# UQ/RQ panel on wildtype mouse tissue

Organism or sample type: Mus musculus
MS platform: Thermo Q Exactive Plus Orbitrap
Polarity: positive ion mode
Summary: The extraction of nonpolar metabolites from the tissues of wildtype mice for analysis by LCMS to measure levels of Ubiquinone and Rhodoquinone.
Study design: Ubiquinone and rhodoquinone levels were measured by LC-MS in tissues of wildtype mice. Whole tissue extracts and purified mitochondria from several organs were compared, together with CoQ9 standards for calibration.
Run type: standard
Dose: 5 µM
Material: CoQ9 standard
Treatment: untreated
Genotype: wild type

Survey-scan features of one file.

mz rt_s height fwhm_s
796.539 442 1.1e4 14
940.745 442 2.0e4 13
855.656 442 1.6e4 13
793.581 442 1.4e4 30
617.469 443 1.1e4 28
657.514 444 1.2e4 5
871.744 445 2.5e4 6
941.725 445 2.5e4 23
841.691 445 2.1e4 10
929.680 445 2.1e4 6
863.646 445 1.7e4 9
839.665 445 1.7e4 14
775.576 445 1.6e4 26
819.597 445 1.6e4 39
769.589 445 1.5e4 6
843.712 445 1.2e4 3
757.583 445 1.2e4 34
888.747 445 1.2e4 8
755.568 445 1.1e4 16
959.713 445 1.1e4 7
823.603 445 1.0e4 7
750.528 446 1.4e4 33
751.525 446 1.2e4 17
705.508 446 1.1e4 6
773.583 447 1.3e4 4
880.653 447 1.0e4 7
614.489 447 1.7e4 61
723.503 447 1.4e4 7
861.632 447 1.0e4 10
932.688 448 1.6e4 29
839.642 448 1.4e4 6
703.416 450 2.3e4 6
787.582 450 1.4e4 9
810.556 450 1.4e4 20
890.678 450 1.3e4 36
924.768 450 2.3e4 33
925.690 450 2.1e4 4
732.546 450 1.6e4 34
785.577 450 1.4e4 16
929.671 450 1.4e4 4
748.540 450 1.2e4 14
835.593 450 1.1e4 17
949.693 451 1.8e4 17
863.651 451 1.8e4 28
953.722 451 1.4e4 10
801.609 451 1.3e4 7
951.700 451 1.3e4 4
657.512 451 1.2e4 6
856.657 452 1.2e4 7
673.509 452 1.1e4 9
737.545 452 1.9e4 16
633.451 453 1.3e4 31
940.736 453 1.7e4 9
879.629 454 2.8e4 32
837.588 454 1.3e4 7
628.607 454 1.2e4 17
611.598 454 1.1e4 16
841.678 455 1.3e4 4
927.705 455 1.8e4 30
723.504 455 1.4e4 8
947.697 455 1.3e4 12
902.721 455 1.2e4 4
953.709 455 1.2e4 9
656.512 455 1.2e4 10
783.594 455 1.1e4 9
757.469 455 1.1e4 6
638.606 456 2.8e4 57
903.652 456 1.4e4 13
809.568 456 1.3e4 12
757.593 456 1.1e4 5
944.720 457 1.0e4 40
898.754 458 2.8e4 12
879.625 458 2.6e4 36
871.729 458 2.2e4 15
890.670 458 1.4e4 12
799.587 458 1.3e4 15
842.679 458 1.1e4 14
669.624 459 1.8e4 66
677.484 461 1.4e4 4
735.524 462 1.1e4 47
835.599 463 1.0e4 7
880.630 463 1.8e4 29
786.594 463 1.1e4 11
629.485 464 1.4e4 28
914.736 464 2.2e4 4
687.439 464 1.5e4 4
673.488 464 1.3e4 9
787.588 464 1.2e4 18
928.718 464 1.1e4 17
906.664 465 2.0e4 25
659.513 465 1.1e4 28
841.681 466 1.7e4 6
872.745 466 1.2e4 12
925.702 466 2.0e4 6
903.639 466 1.3e4 6
856.647 466 1.1e4 7
801.596 467 1.8e4 28
949.687 467 1.7e4 10
901.696 467 1.2e4 7
759.579 467 1.1e4 7
